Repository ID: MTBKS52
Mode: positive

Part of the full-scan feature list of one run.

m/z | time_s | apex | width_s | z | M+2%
473.240 | 193 | 1.1e1 | 4 | - | -
295.174 | 194 | 3.2e1 | 2 | - | -
237.130 | 194 | 5.8e1 | 3 | - | -
158.966 | 195 | 5.8e1 | 4 | - | -
342.221 | 196 | 2.1e1 | 4 | - | -
115.963 | 196 | 1.4e1 | 4 | - | -
100.511 | 196 | 9.1e0 | 4 | - | -
727.209 | 196 | 3.7e1 | 3 | - | -
167.071 | 196 | 1.1e1 | 4 | - | -
112.018 | 197 | 1.1e1 | 13 | - | -
110.021 | 198 | 1.0e1 | 8 | - | -
169.052 | 199 | 1.8e1 | 3 | - | -
265.159 | 200 | 5.5e1 | 2 | - | -
102.093 | 200 | 1.7e1 | 5 | - | -
375.086 | 201 | 1.3e1 | 4 | - | -
158.963 | 201 | 5.4e1 | 6 | - | -
581.163 | 201 | 2.5e1 | 5 | - | -
599.169 | 202 | 5.1e1 | 4 | - | -
186.962 | 202 | 2.0e1 | 3 | - | -
158.006 | 203 | 2.2e1 | 16 | - | -
661.112 | 203 | 1.8e1 | 3 | - | -
259.118 | 203 | 2.7e1 | 5 | - | -
147.047 | 205 | 5.1e1 | 5 | - | -
185.986 | 205 | 1.3e1 | 10 | - | -
339.105 | 205 | 2.7e1 | 5 | - | -
102.090 | 205 | 2.0e1 | 4 | - | -
472.241 | 205 | 1.6e1 | 4 | - | -
111.020 | 206 | 2.7e1 | 22 | - | -
130.968 | 207 | 3.4e1 | 9 | - | -
186.957 | 207 | 2.0e1 | 7 | - | -
158.005 | 207 | 1.6e1 | 10 | - | -
116.070 | 207 | 1.1e1 | 5 | - | -
693.082 | 208 | 2.9e1 | 3 | - | -
114.970 | 208 | 1.1e1 | 3 | - | -
316.224 | 208 | 4.0e1 | 3 | - | -
158.965 | 209 | 5.7e1 | 8 | - | -
110.018 | 209 | 1.1e1 | 5 | - | -
111.984 | 209 | 1.1e1 | 3 | - | -
278.201 | 209 | 1.1e1 | 4 | - | -
100.509 | 209 | 9.8e0 | 6 | - | -
374.236 | 210 | 4.5e1 | 3 | - | -
113.967 | 211 | 5.7e1 | 41 | - | -
437.188 | 211 | 1.9e1 | 4 | - | -
114.974 | 212 | 1.1e1 | 3 | - | -
127.077 | 213 | 3.8e1 | 3 | - | -
102.093 | 213 | 2.8e1 | 9 | - | -
116.077 | 213 | 1.2e1 | 6 | - | -
128.950 | 213 | 2.0e1 | 7 | - | -
130.969 | 214 | 2.8e1 | 5 | - | -
295.133 | 215 | 5.2e1 | 3 | - | -
681.078 | 215 | 3.1e1 | 3 | - | -
147.049 | 215 | 1.3e1 | 4 | - | -
680.076 | 216 | 3.5e1 | 3 | - | -
1163.304 | 216 | 3.3e1 | 2 | - | -
614.137 | 216 | 3.3e1 | 3 | - | -
1215.216 | 216 | 4.1e1 | 2 | - | -
158.011 | 216 | 1.7e1 | 2 | - | -
130.161 | 217 | 2.3e1 | 3 | - | -
110.020 | 217 | 1.2e1 | 8 | - | -
438.190 | 218 | 4.8e1 | 3 | - | -
457.126 | 218 | 1.1e1 | 7 | - | -
116.072 | 218 | 1.0e1 | 3 | - | -
295.169 | 219 | 4.3e1 | 3 | - | -
727.209 | 219 | 3.5e1 | 3 | - | -
728.203 | 219 | 1.3e1 | 4 | - | -
444.226 | 220 | 4.4e1 | 3 | - | -
155.005 | 220 | 2.0e1 | 4 | - | -
111.024 | 220 | 1.8e1 | 8 | - | -
280.087 | 221 | 1.7e1 | 4 | - | -
128.955 | 222 | 3.0e1 | 16 | - | -
616.260 | 222 | 3.1e1 | 2 | - | -
111.978 | 222 | 1.1e1 | 4 | - | -
743.202 | 223 | 5.8e1 | 3 | - | -
115.965 | 223 | 1.3e1 | 5 | - | -
437.203 | 223 | 5.6e1 | 3 | - | -
110.019 | 223 | 1.0e1 | 7 | - | -
158.965 | 224 | 5.3e1 | 12 | - | -
111.021 | 224 | 2.2e1 | 12 | - | -
727.194 | 224 | 1.7e1 | 4 | - | -
113.965 | 225 | 5.6e1 | 10 | - | -
130.966 | 225 | 2.6e1 | 7 | - | -
158.002 | 225 | 1.9e1 | 4 | - | -
112.017 | 225 | 1.0e1 | 5 | - | -
185.990 | 226 | 1.3e1 | 4 | - | -
681.087 | 227 | 5.8e1 | 5 | - | -
1216.199 | 227 | 5.4e1 | 3 | - | -
680.068 | 227 | 5.0e1 | 4 | - | -
1217.244 | 227 | 3.0e1 | 4 | - | -
634.560 | 227 | 1.5e1 | 2 | - | -
635.075 | 227 | 5.2e1 | 6 | - | -
683.090 | 227 | 1.8e1 | 5 | - | -
201.128 | 227 | 1.0e1 | 5 | - | -
724.058 | 228 | 2.1e1 | 5 | - | -
461.115 | 228 | 1.8e1 | 7 | - | -
1185.246 | 228 | 1.8e1 | 4 | - | -
1799.369 | 228 | 1.4e1 | 4 | - | -
637.080 | 228 | 1.3e1 | 3 | - | -
603.144 | 228 | 4.3e1 | 7 | - | -
318.209 | 228 | 3.2e1 | 2 | - | -
598.164 | 228 | 1.7e1 | 5 | - | -
338.553 | 229 | 3.5e1 | 7 | - | -
130.969 | 229 | 3.4e1 | 7 | - | -
407.173 | 230 | 2.4e1 | 3 | - | -
158.963 | 231 | 4.8e1 | 6 | - | -
408.184 | 231 | 5.1e1 | 4 | - | -
263.137 | 231 | 1.4e1 | 4 | - | -
1725.464 | 232 | 2.2e1 | 3 | - | -
288.195 | 232 | 1.6e1 | 4 | - | -
158.005 | 232 | 1.3e1 | 7 | - | -
587.143 | 232 | 3.4e1 | 3 | - | -
600.619 | 232 | 2.6e1 | 3 | - | -
102.095 | 232 | 2.1e1 | 6 | - | -
1183.233 | 233 | 3.7e1 | 2 | - | -
593.115 | 233 | 2.1e1 | 2 | - | -
377.158 | 233 | 1.9e1 | 2 | - | -
385.130 | 234 | 3.7e1 | 3 | - | -
524.159 | 234 | 3.3e1 | 3 | - | -
545.046 | 235 | 4.1e1 | 3 | - | -
627.156 | 235 | 4.1e1 | 4 | - | -
442.132 | 235 | 2.2e1 | 4 | - | -
1884.370 | 235 | 2.1e1 | 3 | - | -
111.020 | 237 | 2.0e1 | 11 | - | -
113.966 | 238 | 4.4e1 | 15 | - | -
502.276 | 239 | 1.3e1 | 4 | - | -
158.965 | 239 | 5.3e1 | 7 | - | -
435.981 | 239 | 5.1e1 | 5 | - | -
726.017 | 239 | 4.1e1 | 4 | - | -
432.013 | 239 | 3.5e1 | 5 | - | -
353.055 | 240 | 4.8e1 | 4 | - | -
263.140 | 240 | 2.6e1 | 3 | - | -
610.274 | 240 | 2.1e1 | 4 | - | -
127.078 | 242 | 2.8e1 | 3 | - | -
403.266 | 242 | 2.4e1 | 3 | - | -
112.017 | 242 | 1.1e1 | 8 | - | -
330.553 | 243 | 2.7e1 | 3 | - | -
665.087 | 243 | 5.7e1 | 3 | - | -
619.078 | 243 | 4.9e1 | 3 | - | -
1746.391 | 243 | 3.8e1 | 2 | - | -
488.308 | 243 | 1.4e1 | 2 | - | -
587.139 | 244 | 6.1e1 | 3 | - | -
1151.291 | 244 | 3.8e1 | 3 | - | -
155.004 | 244 | 1.9e1 | 9 | - | -
280.038 | 244 | 1.6e1 | 4 | - | -
565.725 | 244 | 5.8e1 | 3 | - | -
1521.290 | 244 | 4.6e1 | 3 | - | -
478.575 | 244 | 2.6e1 | 3 | - | -
959.153 | 244 | 1.7e1 | 3 | - | -
782.460 | 244 | 1.1e1 | 4 | - | -
158.002 | 245 | 9.4e0 | 2 | - | -
677.138 | 245 | 3.2e1 | 3 | - | -
293.068 | 246 | 3.3e1 | 2 | - | -
612.174 | 246 | 5.1e1 | 4 | - | -
610.278 | 246 | 2.6e1 | 4 | - | -
113.965 | 247 | 3.7e1 | 4 | - | -
169.050 | 247 | 2.9e1 | 4 | - | -
431.103 | 247 | 4.5e1 | 3 | - | -
481.099 | 247 | 3.2e1 | 3 | - | -
115.968 | 247 | 1.0e1 | 5 | - | -
186.961 | 248 | 2.0e1 | 7 | - | -
353.055 | 248 | 1.3e1 | 4 | - | -
159.104 | 248 | 4.4e1 | 3 | - | -
330.559 | 249 | 2.7e1 | 6 | - | -
957.148 | 249 | 1.8e1 | 3 | - | -
1182.222 | 249 | 5.9e1 | 3 | 1 | -
619.070 | 249 | 5.6e1 | 4 | - | -
1130.323 | 249 | 5.5e1 | 3 | - | -
592.619 | 249 | 3.5e1 | 4 | - | -
310.043 | 249 | 2.5e1 | 3 | - | -
591.626 | 249 | 2.5e1 | 3 | - | -
664.079 | 250 | 4.4e1 | 6 | - | -
593.128 | 250 | 4.4e1 | 3 | - | -
618.569 | 250 | 1.5e1 | 6 | - | -
128.955 | 250 | 2.5e1 | 4 | - | -
932.140 | 251 | 2.3e1 | 4 | - | -
159.107 | 252 | 3.7e1 | 3 | - | -
587.140 | 252 | 3.1e1 | 4 | - | -
102.095 | 252 | 2.1e1 | 4 | - | -
185.982 | 252 | 1.1e1 | 5 | - | -
158.003 | 252 | 1.7e1 | 9 | - | -
607.125 | 253 | 2.4e1 | 3 | - | -
332.121 | 254 | 4.4e1 | 3 | - | -
111.023 | 255 | 2.7e1 | 7 | - | -
581.168 | 255 | 1.8e1 | 4 | - | -
236.035 | 255 | 1.7e1 | 3 | - | -
339.084 | 255 | 4.5e1 | 7 | - | -
155.000 | 255 | 2.0e1 | 5 | - | -
449.107 | 256 | 4.9e1 | 6 | - | -
651.087 | 256 | 4.4e1 | 3 | - | -
646.100 | 256 | 1.7e1 | 4 | - | -
647.100 | 256 | 1.4e1 | 3 | - | -
633.124 | 257 | 3.8e1 | 3 | - | -
618.162 | 257 | 2.9e1 | 3 | - | -
325.049 | 257 | 2.1e1 | 5 | - | -
648.585 | 257 | 1.6e1 | 3 | - | -
593.157 | 258 | 2.2e1 | 4 | - | -
737.171 | 259 | 1.6e1 | 3 | - | -
155.002 | 259 | 2.5e1 | 5 | - | -
201.011 | 259 | 1.3e1 | 3 | - | -
799.467 | 260 | 1.3e1 | 3 | - | -
128.959 | 260 | 3.0e1 | 4 | - | -
100.510 | 260 | 9.8e0 | 3 | - | -
110.021 | 261 | 1.0e1 | 6 | - | -
113.967 | 261 | 5.2e1 | 19 | - | -
401.164 | 261 | 1.2e1 | 5 | - | -
158.010 | 262 | 2.1e1 | 5 | - | -
105.035 | 263 | 5.5e1 | 3 | - | -
427.032 | 263 | 2.6e1 | 4 | - | -
102.092 | 263 | 2.2e1 | 13 | - | -
147.048 | 263 | 2.0e1 | 4 | - | -
1021.247 | 263 | 1.8e1 | 2 | - | -
594.138 | 263 | 1.5e1 | 4 | - | -
617.341 | 263 | 1.0e1 | 4 | - | -
320.084 | 264 | 3.9e1 | 4 | - | -
788.905 | 264 | 3.6e1 | 3 | - | -
842.138 | 264 | 1.9e1 | 3 | - | -
1464.307 | 265 | 3.1e1 | 3 | - | -
559.046 | 265 | 2.1e1 | 5 | - | -
1274.307 | 265 | 9.8e0 | 3 | - | -
681.136 | 265 | 5.9e1 | 3 | - | -
801.178 | 265 | 3.0e1 | 4 | - | -
657.172 | 265 | 1.5e1 | 4 | - | -
177.062 | 265 | 1.2e1 | 3 | - | -
804.772 | 266 | 1.5e1 | 3 | - | -
580.162 | 267 | 1.8e1 | 4 | - | -
337.059 | 267 | 1.4e1 | 4 | - | -
611.168 | 268 | 5.0e1 | 9 | - | -
130.969 | 268 | 3.0e1 | 24 | - | -
612.155 | 268 | 1.3e1 | 5 | - | -
111.981 | 268 | 1.0e1 | 7 | - | -
346.239 | 269 | 2.8e1 | 3 | - | -
737.406 | 269 | 2.6e1 | 5 | - | -
578.180 | 269 | 9.1e0 | 4 | - | -
127.043 | 270 | 1.1e1 | 5 | - | -
801.239 | 270 | 5.8e1 | 2 | - | -
463.113 | 270 | 1.0e1 | 3 | - | -
597.191 | 271 | 3.1e1 | 4 | - | -
668.130 | 271 | 1.7e1 | 3 | - | -
579.175 | 272 | 4.2e1 | 7 | - | -
309.074 | 272 | 3.0e1 | 3 | - | -
358.310 | 272 | 2.4e1 | 4 | - | -
566.152 | 272 | 2.3e1 | 5 | - | -
717.159 | 272 | 1.7e1 | 3 | - | -
113.969 | 272 | 4.7e1 | 5 | - | -
609.191 | 273 | 4.2e1 | 4 | - | -
130.971 | 273 | 3.6e1 | 4 | - | -
547.334 | 273 | 1.0e1 | 4 | - | -
111.020 | 274 | 3.2e1 | 14 | - | -
788.232 | 275 | 3.3e1 | 4 | - | -
143.121 | 275 | 2.3e1 | 4 | - | -
302.214 | 276 | 4.8e1 | 4 | - | -
182.985 | 276 | 1.8e1 | 4 | - | -
611.164 | 276 | 3.2e1 | 4 | - | -
155.006 | 276 | 2.5e1 | 6 | - | -
128.955 | 277 | 3.3e1 | 22 | - | -
185.986 | 277 | 1.1e1 | 7 | - | -
139.969 | 277 | 1.0e1 | 7 | - | -
233.087 | 278 | 5.7e1 | 3 | - | -
356.233 | 278 | 4.2e1 | 3 | - | -
565.173 | 278 | 2.2e1 | 9 | - | -
107.071 | 278 | 1.5e1 | 2 | - | -
404.149 | 278 | 1.3e1 | 5 | - | -
505.215 | 279 | 5.7e1 | 4 | - | -
543.191 | 279 | 5.0e1 | 2 | - | -
596.185 | 279 | 3.5e1 | 5 | - | -
607.165 | 279 | 1.0e1 | 6 | - | -
137.063 | 279 | 4.2e1 | 5 | - | -
788.227 | 280 | 4.5e1 | 3 | - | -
789.218 | 280 | 3.3e1 | 2 | - | -
332.034 | 281 | 2.4e1 | 3 | - | -
112.960 | 281 | 1.0e1 | 3 | - | -
540.254 | 281 | 4.8e1 | 3 | - | -
584.244 | 282 | 4.1e1 | 3 | - | -
102.094 | 282 | 2.3e1 | 10 | - | -
201.014 | 282 | 1.4e1 | 6 | - | -
557.163 | 284 | 3.0e1 | 4 | - | -
374.152 | 284 | 2.3e1 | 3 | - | -
186.957 | 284 | 2.0e1 | 5 | - | -
110.019 | 284 | 1.7e1 | 11 | - | -
656.203 | 285 | 3.7e1 | 2 | - | -
736.396 | 285 | 2.2e1 | 3 | - | -
128.956 | 285 | 4.2e1 | 11 | - | -
158.007 | 286 | 2.0e1 | 11 | - | -
698.747 | 286 | 1.2e1 | 4 | - | -
112.964 | 286 | 1.0e1 | 4 | - | -
112.021 | 286 | 1.5e1 | 5 | - | -
699.390 | 286 | 1.4e1 | 3 | - | -
110.022 | 286 | 1.2e1 | 9 | - | -
100.513 | 286 | 1.0e1 | 4 | - | -
114.971 | 287 | 1.0e1 | 7 | - | -
182.988 | 287 | 1.0e1 | 5 | - | -
378.242 | 287 | 1.7e1 | 3 | - | -
578.181 | 288 | 2.5e1 | 4 | - | -
115.971 | 288 | 1.0e1 | 5 | - | -
758.359 | 289 | 3.2e1 | 5 | 1 | -
102.092 | 289 | 2.5e1 | 4 | - | -
165.060 | 290 | 5.9e1 | 2 | - | -
858.151 | 290 | 1.6e1 | 3 | - | -
195.070 | 291 | 4.7e1 | 3 | - | -
854.135 | 291 | 4.7e1 | 3 | - | -
1601.445 | 291 | 3.2e1 | 2 | - | -
428.581 | 291 | 1.6e1 | 3 | - | -
1571.435 | 291 | 5.5e1 | 3 | - | -
833.210 | 291 | 2.6e1 | 4 | - | -
816.215 | 291 | 1.7e1 | 4 | - | -
479.117 | 291 | 1.6e1 | 4 | - | -
1018.174 | 291 | 1.6e1 | 3 | - | -
814.217 | 291 | 1.1e1 | 6 | - | -
1595.350 | 292 | 3.7e1 | 3 | - | -
812.679 | 292 | 2.5e1 | 3 | - | -
1233.335 | 292 | 1.8e1 | 3 | - | -
1263.362 | 292 | 5.8e1 | 4 | - | -
1541.437 | 292 | 5.0e1 | 3 | - | -
185.991 | 292 | 1.4e1 | 6 | - | -
413.070 | 293 | 3.9e1 | 3 | 2 | -
465.230 | 293 | 1.0e1 | 3 | - | -
770.213 | 293 | 3.9e1 | 6 | - | -
341.142 | 293 | 2.5e1 | 3 | - | -
386.131 | 294 | 2.0e1 | 4 | - | -
819.207 | 294 | 1.2e1 | 5 | - | -
641.195 | 294 | 2.5e1 | 3 | - | -
626.186 | 294 | 1.1e1 | 5 | - | -
463.129 | 295 | 4.3e1 | 5 | - | -
102.095 | 295 | 2.0e1 | 8 | - | -
207.069 | 296 | 5.0e1 | 3 | - | -
251.186 | 296 | 1.6e1 | 6 | - | -
128.952 | 296 | 2.9e1 | 7 | - | -
401.159 | 297 | 1.8e1 | 5 | - | -
110.023 | 298 | 1.2e1 | 4 | - | -
115.968 | 298 | 1.3e1 | 5 | - | -
100.512 | 298 | 9.8e0 | 13 | - | -
130.970 | 299 | 3.5e1 | 8 | - | -
102.091 | 299 | 2.4e1 | 3 | - | -
673.197 | 300 | 1.1e1 | 5 | - | -
594.274 | 301 | 4.1e1 | 4 | - | -
189.095 | 301 | 2.7e1 | 4 | - | -
594.286 | 302 | 4.4e1 | 6 | - | -
738.119 | 302 | 3.1e1 | 4 | - | -
186.960 | 302 | 2.4e1 | 7 | - | -
1330.296 | 302 | 1.4e1 | 2 | - | -
331.084 | 303 | 4.7e1 | 4 | - | -
102.095 | 303 | 2.1e1 | 5 | - | -
341.140 | 303 | 2.1e1 | 3 | - | -
114.974 | 303 | 1.0e1 | 3 | - | -
610.192 | 303 | 4.7e1 | 3 | - | -
158.004 | 303 | 2.1e1 | 16 | - | -
110.019 | 303 | 1.5e1 | 8 | - | -
569.186 | 304 | 1.2e1 | 4 | - | -
675.202 | 304 | 1.1e1 | 2 | - | -
599.139 | 305 | 1.5e1 | 3 | - | -
478.124 | 306 | 2.9e1 | 4 | - | -
479.128 | 306 | 2.9e1 | 3 | - | -
163.063 | 306 | 2.8e1 | 3 | - | -
128.955 | 307 | 4.2e1 | 21 | - | -
145.053 | 307 | 2.7e1 | 2 | - | -
448.195 | 307 | 1.8e1 | 4 | - | -
787.211 | 307 | 3.9e1 | 4 | - | -
112.019 | 307 | 1.7e1 | 13 | - | -
493.153 | 307 | 1.1e1 | 3 | - | -
102.013 | 308 | 1.0e1 | 4 | - | -
111.021 | 309 | 3.7e1 | 24 | - | -
110.018 | 310 | 1.2e1 | 3 | - | -
775.238 | 311 | 1.1e1 | 5 | - | -
182.983 | 312 | 1.9e1 | 4 | - | -
315.236 | 312 | 2.6e1 | 3 | - | -
520.197 | 312 | 2.3e1 | 3 | - | -
186.957 | 312 | 2.0e1 | 3 | - | -
619.245 | 312 | 1.5e1 | 3 | - | -
550.252 | 313 | 2.4e1 | 8 | - | -
142.967 | 313 | 1.1e1 | 6 | - | -
209.158 | 314 | 6.0e1 | 4 | - | -
778.269 | 314 | 1.7e1 | 3 | - | -
123.049 | 314 | 3.4e1 | 3 | - | -
777.301 | 314 | 1.7e1 | 5 | - | -
401.163 | 315 | 4.4e1 | 4 | - | -
130.008 | 315 | 1.0e1 | 7 | - | -
102.093 | 315 | 2.4e1 | 12 | - | -
857.177 | 315 | 2.0e1 | 3 | - | -
877.187 | 316 | 2.5e1 | 3 | - | -
990.086 | 317 | 1.7e1 | 2 | - | -
731.256 | 317 | 2.2e1 | 3 | - | -
633.093 | 317 | 2.2e1 | 4 | - | -
1018.265 | 317 | 1.2e1 | 4 | - | -
592.065 | 318 | 5.4e1 | 5 | - | -
1040.186 | 318 | 4.1e1 | 3 | - | -
589.090 | 318 | 3.0e1 | 4 | - | -
522.253 | 318 | 2.5e1 | 6 | - | -
773.234 | 318 | 1.4e1 | 5 | - | -
495.426 | 318 | 2.9e1 | 3 | - | -
508.125 | 318 | 1.9e1 | 3 | - | -
525.136 | 319 | 4.6e1 | 4 | - | -
830.185 | 319 | 5.8e1 | 6 | 1 | -
128.958 | 320 | 4.1e1 | 4 | - | -
507.121 | 320 | 3.1e1 | 3 | - | -
689.218 | 320 | 2.0e1 | 4 | - | -
393.196 | 320 | 1.7e1 | 3 | - | -
191.150 | 321 | 4.8e1 | 3 | - | -
111.988 | 321 | 1.7e1 | 4 | - | -
100.508 | 321 | 1.4e1 | 4 | - | -
133.104 | 321 | 3.5e1 | 3 | - | -
416.272 | 321 | 2.8e1 | 4 | - | -
